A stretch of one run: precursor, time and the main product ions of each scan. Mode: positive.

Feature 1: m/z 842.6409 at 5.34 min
200.954 31, 226.951 100, 231.136 14, 247.009 14, 278.895 19, 286.956 13, 362.927 17, 380.934 14, 382.920 19, 427.163 14, 428.880 14, 472.888 19, 575.514 16, 700.743 15, 704.529 14, 794.289 14, 798.793 15, 842.630 35

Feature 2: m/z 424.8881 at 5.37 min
195.128 16, 220.931 49, 230.918 16, 232.911 15, 239.152 100, 240.153 23, 245.117 17, 262.929 25, 286.847 15, 288.914 98, 288.926 66, 289.178 20, 289.821 18, 305.926 16, 329.815 17, 339.194 16, 355.010 16, 355.865 22

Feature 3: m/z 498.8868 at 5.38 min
214.933 15, 226.952 100, 227.045 14, 227.890 13, 252.866 15, 253.954 14, 254.893 12, 262.913 12, 268.901 12, 281.900 13, 282.869 13, 283.175 32, 320.958 12, 322.956 21, 426.799 24, 430.838 35, 483.823 12, 487.816 16

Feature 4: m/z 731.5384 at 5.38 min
226.953 100, 244.939 11, 254.891 12, 281.915 16, 288.914 15, 294.918 25, 309.936 15, 358.880 12, 363.935 15, 406.944 14, 411.857 12, 477.922 12, 489.794 15, 554.892 18, 560.889 12, 683.791 13, 712.146 11, 729.521 29

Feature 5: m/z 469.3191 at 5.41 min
200.951 16, 219.186 11, 226.945 41, 227.952 11, 240.926 14, 262.926 13, 262.938 14, 264.979 11, 270.951 15, 283.175 100, 330.907 15, 331.916 11, 334.950 12, 353.903 14, 354.811 17, 399.026 12, 422.277 11, 469.325 50

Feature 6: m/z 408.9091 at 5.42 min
195.121 100, 195.136 24, 204.957 11, 206.956 7, 212.923 12, 214.930 8, 226.953 29, 250.180 7, 256.964 9, 262.875 7, 270.980 13, 272.946 43, 273.176 7, 274.930 13, 299.914 8, 361.954 7, 367.033 7, 379.949 8

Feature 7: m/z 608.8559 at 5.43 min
200.953 41, 226.950 100, 244.927 13, 267.926 19, 317.949 10, 336.921 54, 385.945 10, 388.928 11, 404.911 30, 430.918 12, 468.877 10, 472.902 22, 473.889 10, 492.877 10, 508.879 10, 511.789 10, 535.899 10, 580.942 11

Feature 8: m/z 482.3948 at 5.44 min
213.014 19, 226.951 55, 226.973 26, 244.956 11, 262.922 16, 262.974 11, 283.177 100, 284.179 21, 286.956 12, 317.942 11, 328.918 12, 356.029 12, 364.960 12, 380.893 13, 387.981 20, 413.929 11, 422.138 12, 467.365 12

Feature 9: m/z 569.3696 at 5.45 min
216.919 8, 226.950 100, 227.957 11, 244.953 11, 270.972 13, 294.926 10, 336.811 9, 362.925 24, 362.941 11, 363.861 10, 366.932 10, 371.227 49, 372.897 10, 388.911 10, 388.925 9, 430.911 15, 456.976 8, 498.905 10

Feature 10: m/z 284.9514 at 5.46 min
199.997 86, 204.939 69, 205.933 75, 206.868 86, 212.125 89, 212.994 72, 217.077 81, 223.111 81, 225.077 64, 235.194 100, 239.119 61, 241.131 61, 241.259 64, 242.981 75, 251.113 72, 251.184 67, 252.170 64, 269.239 72

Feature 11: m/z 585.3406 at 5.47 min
198.962 28, 200.951 22, 226.951 100, 226.963 33, 236.971 21, 249.184 20, 256.966 18, 286.949 16, 288.907 21, 288.919 25, 310.918 15, 314.922 17, 343.035 16, 353.023 24, 362.923 22, 363.927 23, 405.937 16, 463.839 18

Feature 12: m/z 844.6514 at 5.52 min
200.952 21, 216.920 13, 226.951 100, 242.923 7, 294.940 8, 300.892 8, 362.924 7, 430.846 7, 430.911 10, 498.913 7, 604.913 8, 740.384 8, 768.364 6, 798.773 6, 799.639 6, 842.631 12, 842.662 43, 842.694 8

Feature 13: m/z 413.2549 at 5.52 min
209.004 45, 215.198 45, 226.950 92, 228.176 41, 228.923 45, 228.951 78, 279.938 49, 286.940 42, 287.023 57, 288.925 64, 297.277 46, 301.215 65, 313.980 42, 326.291 45, 347.065 41, 364.887 41, 377.296 50, 411.358 100

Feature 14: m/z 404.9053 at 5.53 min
195.125 19, 200.949 100, 220.949 25, 225.050 21, 232.969 13, 243.187 16, 258.956 13, 258.975 14, 260.984 14, 268.095 13, 272.942 14, 286.930 14, 296.183 14, 298.953 15, 303.869 16, 309.246 14, 332.302 13, 374.819 14

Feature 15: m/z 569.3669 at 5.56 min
198.958 23, 226.955 100, 242.926 21, 270.966 17, 275.972 12, 288.925 28, 294.939 25, 306.849 19, 336.934 24, 362.910 14, 362.927 73, 368.879 12, 371.230 54, 376.919 13, 415.895 13, 430.904 20, 436.860 13, 456.946 14

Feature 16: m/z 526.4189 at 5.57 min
198.959 33, 200.963 25, 226.954 98, 265.166 25, 275.887 38, 288.923 30, 327.200 100, 327.229 37, 328.210 25, 334.933 22, 336.933 32, 362.916 24, 390.877 24, 391.858 27, 432.878 28, 509.403 43, 523.603 46, 526.426 32

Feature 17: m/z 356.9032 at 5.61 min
201.948 15, 220.937 100, 222.971 12, 240.978 31, 244.904 12, 245.203 13, 271.848 12, 284.919 13, 288.914 29, 289.920 15, 301.193 12, 316.056 12, 318.977 17, 324.182 13, 338.329 17, 338.347 45, 340.190 13, 355.212 13

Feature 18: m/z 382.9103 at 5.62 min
195.121 19, 203.030 16, 203.073 100, 203.092 16, 210.914 13, 232.908 23, 244.924 12, 246.939 21, 249.073 29, 259.000 12, 282.235 12, 286.924 58, 314.906 12, 316.709 15, 333.045 36, 333.059 19, 334.047 19, 338.047 16

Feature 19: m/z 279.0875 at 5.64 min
201.046 71, 201.076 10, 202.053 18, 204.072 10, 207.106 10, 210.912 10, 210.963 10, 219.058 100, 220.048 9, 220.061 19, 220.939 17, 221.032 9, 230.058 9, 236.031 9, 241.005 10, 259.246 10, 261.111 11, 263.232 9

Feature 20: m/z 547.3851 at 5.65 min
195.036 3, 203.071 3, 226.955 12, 254.973 3, 268.960 3, 274.943 4, 288.926 3, 297.000 4, 305.139 100, 305.175 6, 306.142 7, 306.992 5, 318.789 3, 323.148 25, 414.926 3, 430.934 3, 478.935 4, 487.304 3

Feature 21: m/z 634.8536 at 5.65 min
226.951 100, 242.930 15, 260.942 14, 294.933 16, 308.904 8, 316.864 12, 320.702 9, 361.024 15, 362.924 35, 362.942 11, 430.886 13, 430.917 24, 457.893 12, 460.826 10, 512.898 10, 541.945 10, 557.857 9, 598.900 9

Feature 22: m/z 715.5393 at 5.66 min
198.951 11, 214.932 13, 216.931 10, 226.952 100, 245.967 10, 246.947 9, 252.890 11, 294.922 10, 294.938 9, 303.225 16, 308.917 13, 331.931 8, 355.904 10, 368.836 11, 435.320 24, 436.333 19, 554.898 11, 649.823 13

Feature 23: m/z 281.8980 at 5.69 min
202.020 9, 202.052 13, 203.070 37, 203.943 9, 220.064 21, 231.020 10, 231.085 12, 234.233 12, 235.220 11, 241.012 10, 241.026 9, 241.133 9, 250.170 25, 250.182 46, 251.177 18, 256.932 11, 266.131 12, 280.095 100

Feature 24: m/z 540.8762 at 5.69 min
200.950 59, 201.955 19, 206.995 13, 225.048 15, 226.951 100, 265.043 22, 268.900 16, 270.953 19, 276.876 17, 327.202 69, 336.922 86, 346.884 18, 362.929 29, 366.856 12, 379.024 21, 404.912 18, 447.901 12, 492.950 12

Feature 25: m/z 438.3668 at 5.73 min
216.135 10, 218.109 9, 226.956 14, 232.905 34, 234.118 9, 235.910 15, 236.904 12, 239.149 100, 239.171 9, 242.937 12, 243.277 9, 263.168 10, 300.908 17, 302.889 12, 326.933 10, 352.295 10, 369.979 16, 398.925 9

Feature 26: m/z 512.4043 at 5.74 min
198.952 50, 214.934 44, 225.051 34, 226.949 37, 226.962 57, 242.924 35, 268.928 43, 288.915 52, 306.893 41, 308.889 45, 326.955 39, 327.199 100, 354.811 37, 363.774 40, 378.904 36, 447.683 35, 485.996 39, 489.803 85

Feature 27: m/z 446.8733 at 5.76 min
199.084 16, 210.135 15, 217.153 16, 226.951 37, 240.903 15, 242.921 100, 270.952 21, 277.878 24, 280.825 16, 284.911 18, 298.691 16, 308.912 16, 310.998 28, 319.932 16, 322.956 15, 331.923 36, 392.867 16, 395.359 17

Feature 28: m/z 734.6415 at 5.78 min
198.958 32, 200.962 12, 225.051 13, 226.951 100, 284.988 10, 288.928 16, 294.938 39, 306.906 14, 362.926 11, 364.975 10, 437.186 13, 465.322 10, 540.865 11, 543.797 10, 568.661 10, 672.865 10, 732.518 10, 732.545 10

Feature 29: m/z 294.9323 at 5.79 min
195.087 17, 225.049 55, 225.060 38, 226.952 100, 227.953 22, 232.976 19, 235.161 14, 237.048 15, 238.989 11, 239.131 18, 241.307 15, 246.946 22, 252.929 16, 254.902 12, 254.939 13, 258.210 19, 266.283 22, 293.190 12

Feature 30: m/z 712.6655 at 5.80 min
198.955 12, 226.952 56, 242.921 15, 280.301 16, 292.301 47, 293.273 13, 293.291 30, 294.936 11, 310.293 13, 310.312 100, 311.314 15, 328.320 38, 329.324 18, 430.912 15, 676.656 12, 694.674 38, 695.674 37, 696.679 11

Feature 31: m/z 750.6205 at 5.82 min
198.960 8, 216.921 12, 226.952 100, 288.912 26, 288.925 18, 294.919 8, 362.920 21, 430.919 20, 504.922 8, 538.882 9, 550.832 8, 611.855 11, 616.856 10, 647.886 12, 683.438 7, 692.005 8, 734.664 10, 748.105 8

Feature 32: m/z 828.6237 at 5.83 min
198.955 8, 226.952 59, 226.969 13, 242.927 12, 263.241 10, 288.914 7, 306.278 10, 309.283 7, 337.273 9, 362.921 7, 394.419 7, 482.866 7, 681.879 8, 687.580 8, 687.633 100, 687.702 12, 688.631 28, 688.650 14

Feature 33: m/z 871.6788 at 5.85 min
198.946 15, 198.957 22, 216.921 20, 226.952 100, 246.947 12, 311.009 10, 419.107 10, 504.853 13, 554.818 11, 604.844 12, 608.472 12, 634.780 13, 734.660 18, 734.680 10, 735.658 9, 735.678 10, 784.899 10, 867.869 14

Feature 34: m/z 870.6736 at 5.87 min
216.921 28, 226.949 100, 226.962 28, 242.926 27, 257.094 9, 294.941 14, 317.031 10, 362.920 10, 378.912 24, 398.898 11, 444.896 9, 467.996 10, 504.249 10, 608.467 12, 734.668 15, 742.911 11, 799.867 10, 837.308 11

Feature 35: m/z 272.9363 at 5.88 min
197.040 15, 197.135 17, 201.003 18, 202.998 19, 203.882 18, 208.096 23, 217.092 17, 223.195 15, 224.125 20, 225.054 100, 227.049 14, 230.973 20, 237.225 18, 245.141 28, 246.975 26, 254.235 19, 256.266 36, 271.129 16

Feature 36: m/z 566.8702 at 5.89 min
200.955 12, 220.931 18, 226.950 100, 226.982 21, 242.926 17, 288.924 27, 294.934 47, 294.952 14, 362.929 55, 366.928 13, 371.226 39, 371.243 15, 430.920 66, 440.937 11, 444.902 17, 473.916 13, 477.902 12, 498.828 27

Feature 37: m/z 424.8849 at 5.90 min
195.146 15, 198.958 15, 220.934 77, 226.953 35, 239.150 100, 245.114 40, 245.122 43, 246.116 14, 246.135 20, 249.063 15, 288.920 91, 288.949 25, 298.875 13, 301.204 12, 328.920 12, 329.740 12, 331.920 14, 355.015 11

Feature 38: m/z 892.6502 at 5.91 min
200.952 14, 226.950 100, 242.928 18, 284.959 9, 288.922 11, 294.939 12, 362.926 23, 398.830 10, 687.633 8, 689.630 8, 709.615 27, 710.595 12, 710.618 29, 825.763 12, 833.591 32, 833.662 8, 834.606 12, 887.280 10

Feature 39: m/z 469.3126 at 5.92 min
200.140 22, 200.953 33, 239.151 29, 262.920 47, 262.926 63, 262.930 51, 283.173 100, 283.178 86, 284.173 38, 288.923 28, 294.919 35, 296.955 33, 305.930 28, 352.906 40, 400.238 23, 413.264 53, 413.270 41, 424.884 23

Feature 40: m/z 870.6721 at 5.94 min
198.950 10, 200.952 8, 216.925 12, 226.952 100, 288.925 7, 300.895 6, 378.903 6, 430.909 10, 470.977 9, 502.323 20, 504.866 6, 524.892 7, 592.383 6, 608.470 13, 680.760 10, 694.938 6, 799.548 6, 802.855 6

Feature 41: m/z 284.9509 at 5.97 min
196.973 54, 199.932 63, 203.181 50, 205.068 46, 209.122 67, 215.182 50, 217.048 65, 219.182 54, 223.964 52, 251.024 74, 251.140 100, 251.193 67, 252.138 59, 254.975 63, 265.270 50, 274.971 57, 283.115 52, 283.144 61

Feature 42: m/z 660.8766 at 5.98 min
225.050 29, 226.951 100, 288.929 12, 294.942 11, 320.951 16, 347.379 12, 351.970 12, 362.922 15, 385.162 12, 410.923 12, 431.913 11, 455.194 17, 459.277 29, 460.951 12, 476.875 12, 644.258 14, 651.720 12, 658.492 12

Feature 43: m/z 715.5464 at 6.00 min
198.954 11, 200.956 6, 216.921 8, 226.951 65, 237.076 7, 243.942 10, 303.241 7, 362.919 8, 362.975 6, 376.915 11, 435.322 100, 436.325 36, 442.862 6, 442.886 6, 514.888 8, 520.855 9, 713.541 8, 713.561 9

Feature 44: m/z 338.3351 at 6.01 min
203.083 20, 215.888 21, 215.948 23, 233.123 23, 243.172 23, 249.913 28, 252.155 23, 270.006 20, 279.237 20, 291.927 22, 303.128 21, 303.290 21, 305.162 42, 319.281 22, 321.352 25, 323.204 25, 323.983 24, 338.339 100

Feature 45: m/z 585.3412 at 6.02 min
198.957 14, 200.955 22, 216.930 10, 226.952 100, 246.944 9, 274.152 7, 274.941 10, 286.927 12, 294.935 8, 346.871 7, 371.226 15, 371.268 11, 382.907 8, 430.924 9, 432.840 7, 467.896 10, 536.856 8, 552.863 8

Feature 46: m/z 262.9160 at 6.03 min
201.023 59, 202.089 17, 202.155 25, 202.202 22, 203.071 100, 204.077 15, 205.075 13, 213.020 18, 219.978 18, 220.907 17, 221.080 14, 222.925 26, 227.132 16, 228.961 22, 231.029 19, 231.043 28, 233.102 19, 245.052 18

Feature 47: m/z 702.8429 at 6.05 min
200.952 9, 216.927 11, 226.950 100, 226.971 7, 226.989 7, 242.929 8, 256.961 16, 272.929 7, 294.876 8, 362.949 10, 385.890 7, 430.911 28, 447.886 7, 453.899 8, 464.883 7, 498.911 7, 514.884 7, 596.848 8

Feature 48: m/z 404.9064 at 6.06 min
195.119 30, 195.122 52, 195.126 36, 200.950 100, 200.988 25, 220.939 72, 225.054 23, 267.812 25, 270.127 23, 277.176 22, 278.951 27, 311.911 22, 331.895 26, 334.956 23, 336.091 24, 339.030 26, 360.328 29, 388.274 23

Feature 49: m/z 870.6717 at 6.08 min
200.952 16, 216.924 22, 226.950 100, 226.962 26, 242.923 21, 253.952 9, 288.917 10, 352.898 18, 362.921 11, 404.923 12, 424.886 11, 430.927 13, 430.944 14, 440.333 9, 499.271 9, 533.876 11, 570.848 12, 675.888 9

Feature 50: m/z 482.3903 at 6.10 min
216.923 16, 221.142 13, 225.040 10, 226.949 22, 226.971 17, 255.237 11, 274.228 9, 278.893 15, 283.173 100, 283.200 11, 284.180 17, 288.921 14, 297.082 10, 313.907 9, 347.000 9, 347.918 11, 414.906 11, 452.992 9

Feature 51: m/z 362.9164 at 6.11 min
202.959 13, 218.864 20, 225.049 51, 226.895 12, 226.951 100, 233.893 12, 238.895 13, 244.918 11, 293.882 12, 302.177 12, 305.949 18, 307.048 13, 316.868 15, 321.964 13, 323.017 12, 328.193 12, 331.095 12, 337.890 15

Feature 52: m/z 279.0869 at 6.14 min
198.985 11, 201.047 77, 203.010 14, 203.075 14, 206.923 13, 210.990 13, 215.081 12, 218.161 12, 219.058 100, 220.055 17, 221.035 11, 234.183 12, 236.019 13, 238.046 13, 260.154 12, 261.108 22, 262.165 13, 277.169 11

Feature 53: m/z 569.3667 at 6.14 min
198.953 10, 198.966 9, 226.952 100, 227.954 13, 233.222 9, 254.900 10, 283.900 11, 288.917 19, 294.931 10, 294.942 10, 345.148 14, 362.929 28, 371.228 37, 378.930 18, 430.918 19, 444.910 10, 540.886 9, 540.910 11

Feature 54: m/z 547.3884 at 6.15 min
198.959 6, 200.948 4, 226.947 20, 244.955 5, 270.977 5, 288.925 12, 294.941 4, 304.966 5, 305.139 100, 305.160 4, 306.146 8, 323.148 28, 323.164 8, 324.153 4, 346.914 4, 356.915 5, 471.798 6, 479.247 4

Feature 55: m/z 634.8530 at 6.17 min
198.956 26, 200.955 12, 225.051 11, 226.950 100, 226.979 9, 242.932 10, 294.883 8, 294.939 11, 361.035 11, 362.862 16, 362.929 39, 374.876 11, 392.944 9, 426.017 10, 430.918 30, 498.919 10, 560.528 8, 563.867 9

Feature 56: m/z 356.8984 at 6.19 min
206.111 13, 217.020 12, 220.933 100, 222.978 12, 225.053 19, 236.873 15, 238.946 25, 254.997 12, 257.848 12, 269.197 13, 288.928 40, 291.026 13, 294.901 13, 299.069 13, 300.171 15, 303.320 12, 314.952 15, 354.234 13

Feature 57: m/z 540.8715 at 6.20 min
200.950 71, 225.053 23, 226.952 100, 242.936 31, 258.953 30, 270.981 36, 294.936 29, 296.961 19, 327.201 77, 336.926 84, 350.907 26, 362.866 20, 381.804 26, 388.918 28, 402.906 25, 404.915 21, 406.998 23, 449.802 20

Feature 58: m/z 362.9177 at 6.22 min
197.154 14, 197.190 13, 202.867 13, 203.061 14, 222.994 14, 226.951 100, 226.963 21, 227.906 13, 227.950 13, 245.980 15, 281.940 16, 282.927 14, 285.242 14, 293.017 13, 294.935 13, 303.883 13, 316.971 13, 361.328 14

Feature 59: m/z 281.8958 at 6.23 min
196.006 8, 200.049 8, 201.053 10, 201.911 9, 205.020 9, 212.085 8, 218.973 10, 220.062 16, 223.104 10, 223.122 7, 234.144 9, 238.043 10, 250.177 22, 250.191 13, 251.118 7, 251.186 22, 280.097 100, 280.128 8

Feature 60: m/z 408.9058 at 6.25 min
195.121 100, 196.123 22, 204.944 17, 205.959 28, 225.003 19, 226.953 35, 226.962 24, 227.178 19, 236.887 16, 270.974 21, 272.927 17, 272.944 22, 300.930 18, 331.045 17, 337.977 16, 342.877 20, 351.350 15, 380.997 18

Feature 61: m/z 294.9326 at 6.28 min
196.986 20, 203.061 30, 204.109 19, 208.096 23, 215.061 26, 217.077 30, 217.167 22, 218.154 27, 226.042 28, 226.951 100, 238.996 22, 246.081 20, 251.113 24, 253.141 20, 255.979 24, 262.165 27, 276.199 20, 293.218 22

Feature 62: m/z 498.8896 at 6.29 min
225.053 12, 226.054 8, 226.951 100, 226.976 6, 254.975 4, 266.894 5, 283.171 7, 283.183 12, 288.916 6, 316.898 4, 316.922 4, 336.923 5, 361.025 12, 362.877 5, 362.910 6, 362.924 7, 368.872 4, 430.832 5

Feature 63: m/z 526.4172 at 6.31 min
198.957 21, 216.923 14, 226.951 84, 253.945 13, 256.959 29, 288.914 13, 294.936 11, 322.959 19, 327.199 100, 328.211 18, 329.814 10, 341.824 11, 363.972 11, 411.898 15, 463.986 11, 509.390 15, 523.601 16, 526.425 27

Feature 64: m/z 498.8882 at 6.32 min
208.894 4, 224.904 4, 226.904 4, 226.952 100, 283.175 13, 303.936 3, 320.946 5, 328.931 4, 362.926 10, 362.945 5, 380.866 3, 408.840 4, 424.901 4, 430.843 4, 430.915 7, 430.969 6, 455.970 5, 485.869 3

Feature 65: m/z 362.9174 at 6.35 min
197.896 16, 204.941 18, 217.106 14, 225.051 43, 225.065 20, 226.914 14, 226.951 100, 230.053 16, 232.904 14, 234.927 13, 238.906 15, 245.011 18, 262.210 13, 277.880 13, 289.047 17, 296.871 14, 301.156 17, 321.204 15

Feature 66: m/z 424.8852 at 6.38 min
220.935 100, 226.045 12, 226.951 27, 234.906 9, 234.927 10, 239.149 64, 245.117 69, 246.121 29, 247.117 10, 274.899 11, 280.889 10, 287.203 17, 288.922 73, 328.005 10, 331.930 22, 335.051 12, 361.268 12, 395.003 14

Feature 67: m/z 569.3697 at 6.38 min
198.958 15, 216.926 13, 226.950 100, 226.970 27, 227.954 20, 242.927 25, 243.937 14, 288.921 27, 294.937 29, 308.925 15, 330.894 16, 362.929 46, 371.223 31, 371.240 22, 372.234 22, 432.920 15, 434.931 14, 478.829 14

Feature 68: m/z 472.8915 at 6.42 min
200.951 100, 208.881 13, 212.904 10, 220.932 29, 225.053 17, 226.950 37, 244.945 11, 266.876 9, 268.906 12, 278.892 14, 283.867 11, 300.895 15, 311.798 10, 335.905 14, 336.927 15, 379.020 14, 408.862 10, 413.264 14

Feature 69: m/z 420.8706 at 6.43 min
200.964 22, 216.926 71, 226.954 100, 236.977 18, 239.147 27, 246.980 21, 260.955 19, 287.194 18, 292.938 20, 293.882 21, 305.941 32, 316.963 17, 322.966 48, 323.967 29, 325.901 20, 335.985 19, 351.962 19, 355.676 18

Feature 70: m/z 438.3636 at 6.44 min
195.126 15, 220.931 10, 226.950 19, 232.909 49, 239.151 100, 239.179 14, 287.914 9, 288.933 9, 310.941 14, 322.887 17, 322.954 10, 326.180 9, 363.932 11, 371.162 13, 377.912 20, 381.935 21, 386.208 9, 436.343 9

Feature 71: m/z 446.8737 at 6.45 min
196.935 25, 198.955 32, 208.951 42, 226.953 62, 227.883 24, 242.923 100, 249.208 36, 318.921 51, 320.922 33, 322.959 25, 331.923 46, 335.833 38, 340.212 29, 396.992 24, 406.960 24, 421.922 28, 427.882 24, 433.034 37

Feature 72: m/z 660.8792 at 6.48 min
198.956 32, 210.979 13, 214.951 12, 218.919 17, 226.951 100, 226.967 26, 243.942 19, 256.959 15, 278.887 12, 308.979 12, 398.893 30, 459.274 19, 485.928 19, 498.908 16, 521.902 15, 564.438 14, 593.943 16, 637.956 17

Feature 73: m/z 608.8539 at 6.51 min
200.952 36, 226.953 100, 226.982 15, 242.931 10, 256.961 9, 289.929 10, 293.950 8, 336.929 70, 371.166 8, 404.899 11, 404.912 19, 424.899 9, 471.928 9, 472.900 22, 474.911 9, 511.813 10, 522.814 10, 548.876 10

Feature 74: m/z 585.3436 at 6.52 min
198.953 11, 200.955 10, 225.815 12, 226.953 100, 246.954 11, 284.930 10, 286.934 12, 288.925 11, 294.925 10, 362.922 12, 371.229 31, 379.894 13, 382.919 16, 385.170 11, 389.919 11, 456.924 12, 474.874 11, 492.884 11
